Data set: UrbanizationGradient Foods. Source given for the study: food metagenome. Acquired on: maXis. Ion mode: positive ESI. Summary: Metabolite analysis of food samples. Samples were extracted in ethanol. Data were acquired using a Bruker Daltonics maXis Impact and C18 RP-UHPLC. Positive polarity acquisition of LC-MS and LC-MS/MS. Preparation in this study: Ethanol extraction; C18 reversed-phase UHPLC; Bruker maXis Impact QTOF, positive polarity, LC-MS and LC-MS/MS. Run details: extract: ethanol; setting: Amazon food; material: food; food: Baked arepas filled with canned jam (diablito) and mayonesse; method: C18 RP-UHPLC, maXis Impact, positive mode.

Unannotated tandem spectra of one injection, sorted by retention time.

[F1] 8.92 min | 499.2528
BEGIN PEAKS
123.0415	24
137.0569	10
166.9863	23
197.0769	10
237.1120	9
251.1270	11
256.0125	24
272.9748	17
295.1515	10
298.9770	30
330.9497	100
331.9559	73
332.9499	31
333.9546	11
END PEAKS

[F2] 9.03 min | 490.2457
BEGIN PEAKS
95.0850	4
113.0603	4
123.0415	10
123.0801	6
137.0569	6
149.1370	4
167.9936	100
168.9960	14
169.9912	8
179.0700	5
193.0829	4
197.0789	5
209.0791	9
487.3732	6
END PEAKS

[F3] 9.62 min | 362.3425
BEGIN PEAKS
67.0549	4
95.0851	5
97.0638	4
97.1000	5
98.0595	11
107.0858	4
123.1174	5
147.1166	4
167.9934	4
193.0841	9
233.1131	4
307.1549	4
360.3281	100
362.3423	65
END PEAKS

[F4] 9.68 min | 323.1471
BEGIN PEAKS
113.0591	20
121.0994	17
123.0416	22
137.0959	22
159.1179	18
177.0898	18
179.0709	17
193.0848	47
209.0771	21
235.1311	98
237.1080	18
265.1039	100
321.1722	18
323.1455	81
END PEAKS

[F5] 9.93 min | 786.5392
BEGIN PEAKS
123.0414	7
137.0577	7
181.0839	5
184.0732	62
195.0989	5
197.0791	7
209.0781	8
211.0960	4
237.1100	4
295.1524	4
323.1453	4
385.1845	4
601.5147	5
786.5412	100
END PEAKS

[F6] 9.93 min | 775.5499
BEGIN PEAKS
117.0910	39
123.0420	30
137.0580	37
184.0746	100
195.0995	24
197.0794	25
209.0780	32
237.1083	38
381.1915	28
389.2508	32
447.2894	31
505.3412	35
563.3765	27
621.4193	36
END PEAKS

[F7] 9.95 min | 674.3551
BEGIN PEAKS
167.9932	27
209.0793	9
320.0774	100
321.0822	16
322.0759	9
337.2751	20
338.0892	9
394.1132	22
412.1253	54
413.1282	16
414.1234	9
671.4880	23
672.4866	10
674.3538	84
END PEAKS

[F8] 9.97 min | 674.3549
BEGIN PEAKS
123.0413	6
167.9935	34
302.0673	5
320.0781	100
321.0809	18
322.0752	6
337.2740	16
338.0889	6
394.1143	16
412.1245	50
413.1285	12
414.1225	7
671.4896	9
674.3552	63
END PEAKS

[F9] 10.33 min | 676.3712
BEGIN PEAKS
123.0429	9
137.0581	6
167.9935	29
209.0783	6
302.0683	8
320.0788	100
321.0807	18
322.0734	8
329.1588	6
339.2902	14
394.1163	16
412.1260	52
413.1300	9
676.3697	67
END PEAKS

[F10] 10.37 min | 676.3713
BEGIN PEAKS
123.0426	37
137.0581	34
167.9926	39
197.0780	24
209.0787	24
211.0956	24
237.1098	26
320.0782	100
321.0802	27
369.1905	20
412.1241	54
673.4940	24
674.5366	20
676.3727	73
END PEAKS

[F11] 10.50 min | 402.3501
BEGIN PEAKS
95.0853	3
123.0410	4
123.0804	3
136.0507	8
137.0596	24
138.0658	9
149.0582	3
150.0684	4
163.0747	5
166.9852	12
167.9937	100
177.0916	18
197.0789	3
402.3497	11
END PEAKS

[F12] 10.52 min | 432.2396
BEGIN PEAKS
137.0593	4
151.0749	12
165.0548	5
165.0910	14
166.9849	6
167.0697	22
167.9938	100
168.9967	9
169.9893	7
177.0910	3
179.1088	3
191.1066	4
207.1017	6
432.2394	78
END PEAKS

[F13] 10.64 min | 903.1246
BEGIN PEAKS
117.0879	2
123.0432	2
197.0779	2
209.0797	2
295.1541	2
447.2920	2
455.2308	2
505.3356	2
621.4177	2
679.4637	2
737.5021	2
795.5461	2
901.4587	2
903.1248	100
END PEAKS

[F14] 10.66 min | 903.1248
BEGIN PEAKS
117.0917	3
123.0418	2
137.0572	2
186.1249	2
197.0783	3
209.0798	2
253.1049	2
447.2991	2
563.3757	2
621.4182	2
679.4595	2
795.5473	2
901.4545	2
903.1251	100
END PEAKS

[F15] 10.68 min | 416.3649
BEGIN PEAKS
122.0718	2
123.0803	5
135.0805	3
150.0677	17
151.0753	100
152.0803	15
164.0833	2
177.0910	9
191.1071	20
192.1096	3
205.1222	3
416.3651	23
END PEAKS

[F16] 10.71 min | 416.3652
BEGIN PEAKS
122.0733	2
123.0806	4
150.0676	18
151.0754	100
152.0804	14
164.0827	3
177.0909	8
191.1068	20
192.1100	2
205.1228	3
416.3661	23
END PEAKS

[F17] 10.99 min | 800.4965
BEGIN PEAKS
167.9936	100
168.9964	10
169.9894	9
261.2241	3
279.2328	5
335.2583	3
337.2749	11
338.2790	3
353.2701	4
615.5004	3
782.4847	23
783.4880	10
784.4885	6
800.4962	17
END PEAKS

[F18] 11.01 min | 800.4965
BEGIN PEAKS
167.9938	100
168.9965	9
169.9897	9
261.2217	3
279.2325	4
335.2600	3
337.2746	14
338.2779	4
353.2694	3
615.5006	2
782.4854	24
783.4889	12
784.4899	5
800.4970	13
END PEAKS

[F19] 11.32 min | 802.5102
BEGIN PEAKS
137.0571	3
167.9937	100
168.9970	9
169.9899	8
184.0712	3
197.0772	3
337.2755	8
338.2795	3
339.2906	5
355.2855	4
784.5023	21
785.5042	12
786.5069	4
802.5118	10
END PEAKS

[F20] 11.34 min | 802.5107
BEGIN PEAKS
123.0412	4
167.9935	100
168.9966	7
169.9885	9
184.0727	3
263.2389	3
337.2732	7
339.2878	4
355.2834	3
784.5012	26
785.5082	11
786.5021	4
787.4986	2
802.5104	11
END PEAKS

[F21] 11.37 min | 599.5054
BEGIN PEAKS
95.0871	25
121.1011	25
123.0425	43
123.0795	41
137.0573	32
181.0846	26
195.0986	30
209.0774	26
237.1108	32
295.1473	26
311.1435	23
329.1589	27
341.1556	24
599.5074	100
END PEAKS

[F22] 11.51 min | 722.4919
BEGIN PEAKS
439.2042	13
495.2668	90
496.2699	28
551.3295	100
552.3333	36
553.3358	7
607.3914	93
608.3954	41
609.3986	8
663.4545	69
664.4575	34
665.4620	9
685.4366	44
686.4415	10
END PEAKS

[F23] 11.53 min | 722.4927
BEGIN PEAKS
439.2055	17
495.2667	92
496.2707	25
551.3294	100
552.3326	36
553.3364	7
607.3916	92
608.3948	39
609.3984	8
663.4539	65
664.4576	30
665.4606	7
685.4364	41
686.4406	9
END PEAKS

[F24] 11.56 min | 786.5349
BEGIN PEAKS
122.0968	25
124.0872	100
125.0593	11
125.0869	13
209.0772	5
439.1996	7
495.2638	30
496.2720	10
551.3298	42
552.3333	16
607.3919	46
608.3947	20
663.4525	35
664.4567	16
END PEAKS

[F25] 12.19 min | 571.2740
BEGIN PEAKS
123.0410	100
137.0573	51
181.0832	46
195.0988	44
197.0797	61
209.0806	43
237.1106	72
251.1248	38
253.1047	27
255.1216	40
267.1218	35
295.1533	33
311.1471	39
329.1562	56
END PEAKS

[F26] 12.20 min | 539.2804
BEGIN PEAKS
123.0410	60
137.0578	25
181.0850	32
207.0981	27
209.0798	32
235.0950	23
235.1289	25
237.1088	35
267.1205	32
282.2791	100
295.1174	34
295.1504	42
537.2611	27
539.2859	24
END PEAKS

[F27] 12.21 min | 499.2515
BEGIN PEAKS
123.0415	100
137.0569	47
179.1049	29
181.0841	57
193.0835	52
195.0993	38
197.0779	54
209.0779	41
235.1291	33
237.1107	52
251.1252	30
253.1046	32
255.1207	36
295.1504	40
END PEAKS

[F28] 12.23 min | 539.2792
BEGIN PEAKS
123.0421	75
179.0670	25
181.0837	38
193.0821	34
195.0975	31
209.0793	33
223.0938	36
237.1093	53
253.1035	25
282.2813	100
283.2827	35
295.1173	29
295.1534	62
537.2556	27
END PEAKS

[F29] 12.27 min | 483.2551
BEGIN PEAKS
123.0408	100
137.0568	37
179.0676	36
181.0829	57
195.0999	51
197.0775	45
209.0798	55
223.0957	35
235.1306	33
237.1102	73
251.1264	47
253.1022	42
295.1512	41
481.2719	33
END PEAKS

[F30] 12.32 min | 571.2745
BEGIN PEAKS
123.0416	100
137.0564	37
181.0834	38
193.0838	22
195.0990	32
197.0780	46
209.0763	30
237.1095	29
253.1039	26
267.1210	28
295.1516	26
311.1476	44
323.1459	26
329.1555	35
END PEAKS
